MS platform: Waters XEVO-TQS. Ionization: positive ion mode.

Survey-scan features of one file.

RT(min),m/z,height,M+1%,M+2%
8.14,782.391,1.3e8,-,-
8.14,783.928,1.3e8,-,-
8.14,782.583,1.3e8,-,-
8.14,782.647,1.3e8,-,-
8.14,782.712,1.3e8,-,-
8.14,782.840,1.3e8,-,-
8.14,780.535,1.3e8,-,-
8.14,780.023,1.3e8,-,-
8.14,780.087,1.3e8,-,-
8.14,780.151,1.3e8,-,-
8.14,780.215,1.3e8,-,-
8.14,780.279,1.3e8,-,-
8.14,780.343,1.3e8,-,-
8.14,780.407,1.3e8,-,-
8.14,780.471,1.3e8,-,-
8.14,808.191,1.3e8,-,-
8.14,808.255,1.3e8,-,-
8.14,808.319,1.3e8,-,-
8.14,808.383,1.3e8,-,-
8.14,808.447,1.3e8,-,-
8.14,808.511,1.3e8,-,-
8.14,808.575,1.3e8,-,-
8.14,808.639,1.3e8,-,-
8.14,808.703,1.3e8,-,-
8.14,808.767,1.3e8,-,-
8.14,808.831,1.3e8,-,-
8.14,808.959,1.3e8,-,-
8.14,809.023,1.3e8,-,-
8.14,809.087,1.3e8,-,-
8.14,810.559,1.3e8,-,-
8.14,810.623,1.3e8,-,-
8.14,809.151,1.3e8,-,-
8.14,809.215,1.3e8,-,-
8.14,809.343,1.3e8,-,-
8.14,809.407,1.3e8,-,-
8.14,810.047,1.3e8,-,-
8.14,810.111,1.3e8,-,-
8.14,810.175,1.3e8,-,-
8.14,810.239,1.3e8,-,-
8.14,810.303,1.3e8,-,-
8.14,810.367,1.3e8,-,-
8.14,810.431,1.3e8,-,-
8.14,810.495,1.3e8,-,-
8.14,785.528,1.3e8,-,-
8.14,785.592,1.3e8,-,-
8.14,785.656,1.3e8,-,-
8.14,785.720,1.3e8,-,-
8.14,788.921,1.3e8,-,-
8.14,788.985,1.3e8,-,-
8.17,780.727,1.3e8,-,-
8.17,359.526,1.3e8,-,-
8.21,744.429,1.3e8,-,-
8.24,359.590,1.3e8,-,-
8.24,744.108,1.3e8,-,-
8.24,744.300,1.3e8,-,-
8.24,744.557,1.3e8,-,-
8.24,744.364,1.3e8,-,-
8.24,361.447,1.3e8,-,-
8.28,361.511,1.3e8,-,-
8.31,810.687,1.3e8,-,-
8.31,810.111,1.3e8,-,-
8.34,792.186,1.3e8,-,-
8.34,792.250,1.3e8,-,-
8.34,792.378,1.3e8,-,-
8.34,792.442,1.3e8,-,-
8.34,792.506,1.3e8,-,-
8.34,792.570,1.3e8,-,-
8.38,792.314,1.3e8,-,-
8.38,792.634,1.3e8,-,-
8.38,792.698,1.3e8,-,-
8.38,792.762,1.3e8,-,-
8.38,792.826,1.3e8,-,-
8.38,792.890,1.3e8,-,-
8.38,793.018,1.3e8,-,-
8.38,793.082,1.3e8,-,-
8.38,793.147,1.3e8,-,-
8.38,793.211,1.3e8,-,-
8.38,793.275,1.3e8,-,-
8.38,793.339,1.3e8,-,-
8.38,793.403,1.3e8,-,-
8.38,792.122,1.3e8,-,-
8.38,789.049,1.3e8,-,-
8.38,789.177,1.3e8,-,-
8.38,792.058,1.3e8,-,-
8.38,834.630,1.3e8,-,-
8.38,834.694,1.3e8,-,-
8.38,834.758,1.3e8,-,-
8.38,834.822,1.3e8,-,-
8.38,834.886,1.3e8,-,-
8.38,834.950,1.3e8,-,-
8.38,835.014,1.3e8,-,-
8.38,834.566,1.3e8,-,-
8.38,835.078,1.3e8,-,-
8.38,835.206,1.3e8,-,-
8.38,835.270,1.3e8,-,-
8.38,835.334,1.3e8,-,-
8.38,835.398,1.3e8,-,-
8.38,835.462,1.3e8,-,-
8.38,835.142,1.3e8,-,-
8.38,834.502,1.3e8,-,-
8.38,834.246,1.3e8,-,-
8.38,834.310,1.3e8,-,-
8.38,834.374,1.3e8,-,-
8.38,834.438,1.3e8,-,-
8.38,834.054,1.3e8,-,-
8.38,834.118,1.3e8,-,-
8.38,834.182,1.3e8,-,-
8.41,783.864,1.3e8,-,-
8.41,792.955,1.3e8,-,-
8.41,793.467,1.3e8,-,-
8.41,793.531,1.3e8,-,-
8.41,789.113,1.3e8,-,-
8.41,791.994,1.3e8,-,-
8.41,744.172,1.3e8,-,-
8.41,761.842,1.3e8,-,-
8.41,835.526,1.3e8,-,-
8.41,835.590,1.3e8,-,-
8.41,835.655,1.3e8,-,-
8.41,835.718,1.3e8,-,-
8.41,835.782,1.3e8,-,-
8.41,835.847,1.3e8,-,-
8.41,835.911,1.3e8,-,-
8.41,836.103,1.3e8,-,-
8.41,836.167,1.3e8,-,-
8.41,836.295,1.3e8,-,-
8.41,833.990,1.3e8,-,-
8.45,360.550,1.3e8,-,-
8.45,358.438,1.3e8,-,-
8.45,793.595,1.3e8,-,-
8.45,744.236,1.3e8,-,-
8.45,744.493,1.3e8,-,-
8.45,836.359,1.3e8,-,-
8.45,835.975,1.3e8,-,-
8.45,836.039,1.3e8,-,-
8.45,836.231,1.3e8,-,-
8.45,833.926,1.3e8,-,-
8.45,836.423,1.3e8,-,-
8.45,836.487,1.3e8,-,-
8.48,810.175,1.3e8,-,-
8.48,810.431,1.3e8,-,-
8.48,810.495,1.3e8,-,-
8.48,793.659,1.3e8,-,-
8.48,793.723,1.3e8,-,-
8.48,793.787,1.3e8,-,-
8.48,793.851,1.3e8,-,-
8.48,793.915,1.3e8,-,-
8.48,791.930,1.3e8,-,-
8.48,761.906,1.3e8,-,-
8.48,836.551,1.3e8,-,-
8.48,836.615,1.3e8,-,-
8.48,836.679,1.3e8,-,-
8.51,810.559,1.3e8,-,-
8.51,810.303,1.3e8,-,-
8.51,810.367,1.3e8,-,-
8.51,836.743,1.3e8,-,-
8.51,836.807,1.3e8,-,-
8.62,359.398,1.3e8,-,-
8.68,359.462,1.3e8,-,-
8.72,360.871,1.3e8,-,-
8.72,360.743,1.3e8,-,-
8.72,358.502,1.3e8,-,-
8.75,833.862,1.3e8,-,-
8.79,359.398,1.3e8,-,-
8.79,360.935,1.3e8,-,-
8.79,836.743,1.3e8,-,-
8.79,836.871,1.3e8,-,-
8.82,360.999,1.3e8,-,-
8.82,360.679,1.3e8,-,-
8.82,806.014,1.3e8,-,-
8.82,806.078,1.3e8,-,-
8.82,806.142,1.3e8,-,-
8.82,806.206,1.3e8,-,-
8.82,806.270,1.3e8,-,-
8.82,806.334,1.3e8,-,-
8.82,806.398,1.3e8,-,-
8.82,806.462,1.3e8,-,-
8.82,806.526,1.3e8,-,-
8.82,806.590,1.3e8,-,-
8.82,806.654,1.3e8,-,-
8.82,806.718,1.3e8,-,-
8.82,806.782,1.3e8,-,-
8.82,806.846,1.3e8,-,-
8.82,806.910,1.3e8,-,-
8.82,806.974,1.3e8,-,-
8.82,807.038,1.3e8,-,-
8.82,807.103,1.3e8,-,-
8.82,807.166,1.3e8,-,-
8.82,807.230,1.3e8,-,-
8.82,807.295,1.3e8,-,-
8.82,807.359,1.3e8,-,-
8.82,807.423,1.3e8,-,-
8.82,807.487,1.3e8,-,-
8.85,361.063,1.3e8,-,-
8.85,360.871,1.3e8,-,-
8.85,360.615,1.3e8,-,-
8.85,358.502,1.3e8,-,-
8.85,772.277,1.3e8,-,-
8.85,772.341,1.3e8,-,-
8.85,772.405,1.3e8,-,-
8.85,772.469,1.3e8,-,-
8.85,772.597,1.3e8,-,-
8.85,807.743,1.3e8,-,-
8.85,807.807,1.3e8,-,-
8.85,807.999,1.3e8,-,-
8.85,808.063,1.3e8,-,-
8.85,808.127,1.3e8,-,-
8.85,808.191,1.3e8,-,-
8.85,808.255,1.3e8,-,-
8.85,808.319,1.3e8,-,-
8.85,807.679,1.3e8,-,-
8.85,808.447,1.3e8,-,-
8.85,807.615,1.3e8,-,-
8.85,805.950,1.3e8,-,-
8.85,807.551,1.3e8,-,-
8.85,684.315,1.3e8,-,-
8.85,361.191,1.3e8,-,-
8.85,361.127,1.3e8,-,-
8.89,807.871,1.3e8,-,-
8.89,807.935,1.3e8,-,-
8.89,808.383,1.3e8,-,-
8.89,805.886,1.3e8,-,-
8.89,785.464,1.3e8,-,-
8.89,761.649,1.3e8,-,-
8.89,761.585,1.3e8,-,-
8.89,812.288,1.3e8,-,-
8.89,812.544,1.3e8,-,-
8.89,812.608,1.3e8,-,-
8.89,812.672,1.3e8,-,-
8.89,812.480,1.3e8,-,-
8.89,812.352,1.3e8,-,-
8.89,812.416,1.3e8,-,-
8.89,812.224,1.3e8,-,-
8.89,812.160,1.3e8,-,-
8.92,772.148,1.3e8,-,-
8.92,772.213,1.3e8,-,-
8.92,772.661,1.3e8,-,-
8.92,772.725,1.3e8,-,-
8.92,810.623,1.3e8,-,-
8.92,810.111,1.3e8,-,-
8.92,810.175,1.3e8,-,-
8.92,810.239,1.3e8,-,-
8.92,810.303,1.3e8,-,-
8.92,810.367,1.3e8,-,-
8.92,810.431,1.3e8,-,-
8.92,810.495,1.3e8,-,-
8.92,810.559,1.3e8,-,-
8.92,768.500,1.3e8,-,-
8.92,768.435,1.3e8,-,-
8.92,768.371,1.3e8,-,-
8.92,768.307,1.3e8,-,-
8.92,768.243,1.3e8,-,-
8.92,812.736,1.3e8,-,-
8.92,812.800,1.3e8,-,-
8.92,812.096,1.3e8,-,-
8.96,772.917,1.3e8,-,-
8.96,772.981,1.3e8,-,-
8.96,773.045,1.3e8,-,-
8.96,773.109,1.3e8,-,-
8.96,773.173,1.3e8,-,-
8.96,773.237,1.3e8,-,-
8.96,773.301,1.3e8,-,-
8.96,773.365,1.3e8,-,-
8.96,773.429,1.3e8,-,-
8.96,772.853,1.3e8,-,-
8.96,772.084,1.3e8,-,-
8.96,772.789,1.3e8,-,-
8.96,810.687,1.3e8,-,-
8.96,810.751,1.3e8,-,-
8.96,810.816,1.3e8,-,-
8.96,810.880,1.3e8,-,-
8.96,810.944,1.3e8,-,-
8.96,811.008,1.3e8,-,-
8.96,811.072,1.3e8,-,-
8.96,811.136,1.3e8,-,-
8.96,811.200,1.3e8,-,-
8.96,811.264,1.3e8,-,-
8.96,813.120,1.3e8,-,-
9.26,734.506,1.3e8,-,-
9.26,734.442,1.3e8,-,-
9.26,734.378,1.3e8,-,-
9.26,734.313,1.3e8,-,-
9.26,734.250,1.3e8,-,-
9.26,734.186,1.3e8,-,-
9.26,734.121,1.3e8,-,-
9.26,734.057,1.3e8,-,-
9.26,762.930,1.3e8,-,-
9.26,762.802,1.3e8,-,-
9.26,762.738,1.3e8,-,-
9.26,627.593,1.3e8,-,-
9.26,627.465,1.3e8,-,-
9.26,627.401,1.3e8,-,-
9.26,769.588,1.3e8,-,-
9.26,769.652,1.3e8,-,-
9.26,769.716,1.3e8,-,-
9.26,769.780,1.3e8,-,-
9.26,769.972,1.3e8,-,-
9.26,770.036,1.3e8,-,-
9.26,770.100,1.3e8,-,-
9.26,770.164,1.3e8,-,-
9.26,770.228,1.3e8,-,-
9.26,770.292,1.3e8,-,-
9.26,770.356,1.3e8,-,-
9.26,770.420,1.3e8,-,-
9.26,770.484,1.3e8,-,-
9.26,770.548,1.3e8,-,-
9.26,770.612,1.3e8,-,-
9.26,770.676,1.3e8,-,-
9.30,359.142,1.3e8,-,-
9.30,359.078,1.3e8,-,-
9.30,359.014,1.3e8,-,-
9.30,358.950,1.3e8,-,-
9.30,358.886,1.3e8,-,-
9.30,358.822,1.3e8,-,-
9.30,358.694,1.3e8,-,-
9.30,358.630,1.3e8,-,-
9.30,735.466,1.3e8,-,-
9.30,735.338,1.3e8,-,-
9.30,735.274,1.3e8,-,-
9.30,735.146,1.3e8,-,-
9.30,735.082,1.3e8,-,-
9.30,733.993,1.3e8,-,-
9.30,762.866,1.3e8,-,-
9.30,628.681,1.3e8,-,-
9.30,628.617,1.3e8,-,-
9.30,628.553,1.3e8,-,-
9.30,628.489,1.3e8,-,-
9.30,628.425,1.3e8,-,-
9.30,628.361,1.3e8,-,-
9.30,628.297,1.3e8,-,-
9.30,628.233,1.3e8,-,-
9.30,628.169,1.3e8,-,-
9.30,628.105,1.3e8,-,-
9.30,628.041,1.3e8,-,-
9.30,627.977,1.3e8,-,-
9.30,627.913,1.3e8,-,-
9.30,627.849,1.3e8,-,-
9.30,627.785,1.3e8,-,-
9.30,627.721,1.3e8,-,-
9.30,627.657,1.3e8,-,-
9.30,627.529,1.3e8,-,-
9.30,627.337,1.3e8,-,-
9.30,627.273,1.3e8,-,-
9.30,627.209,1.3e8,-,-
9.30,627.145,1.3e8,-,-
9.30,627.081,1.3e8,-,-
9.30,627.017,1.3e8,-,-
9.30,626.953,1.3e8,-,-
9.33,836.359,1.3e8,-,-
9.33,836.423,1.3e8,-,-
9.33,836.039,1.3e8,-,-
9.33,836.103,1.3e8,-,-
9.33,836.167,1.3e8,-,-
9.33,836.231,1.3e8,-,-
9.33,836.295,1.3e8,-,-
9.33,836.999,1.3e8,-,-
9.33,837.063,1.3e8,-,-
9.33,837.127,1.3e8,-,-
9.33,837.191,1.3e8,-,-
9.33,837.255,1.3e8,-,-
9.33,837.383,1.3e8,-,-
9.33,837.447,1.3e8,-,-
9.33,837.511,1.3e8,-,-
9.33,837.575,1.3e8,-,-
9.33,837.639,1.3e8,-,-
9.33,837.703,1.3e8,-,-
9.33,837.767,1.3e8,-,-
9.33,837.319,1.3e8,-,-
9.33,836.551,1.3e8,-,-
9.33,836.615,1.3e8,-,-
9.33,836.743,1.3e8,-,-
9.33,836.935,1.3e8,-,-
9.33,836.679,1.3e8,-,-
9.33,836.487,1.3e8,-,-
9.36,144.568,1.3e8,-,-
9.36,144.760,1.3e8,-,-
9.36,144.632,1.3e8,-,-
9.36,144.696,1.3e8,-,-
9.36,144.824,1.3e8,-,-
9.36,145.080,1.3e8,-,-
9.36,145.016,1.3e8,-,-
9.36,144.952,1.3e8,-,-
9.36,144.888,1.3e8,-,-
9.36,145.144,1.3e8,-,-
9.36,145.208,1.3e8,-,-
9.40,147.258,1.3e8,-,-
9.40,147.194,1.3e8,-,-
9.40,147.130,1.3e8,-,-
9.40,147.065,1.3e8,-,-
9.40,147.001,1.3e8,-,-
9.40,145.336,1.3e8,-,-
9.40,146.873,1.3e8,-,-
9.40,145.272,1.3e8,-,-
9.40,146.937,1.3e8,-,-
9.40,146.553,1.3e8,-,-
9.40,146.617,1.3e8,-,-
9.40,144.504,1.3e8,-,-
9.40,144.440,1.3e8,-,-
9.40,146.809,1.3e8,-,-
9.40,146.681,1.3e8,-,-
9.40,146.745,1.3e8,-,-
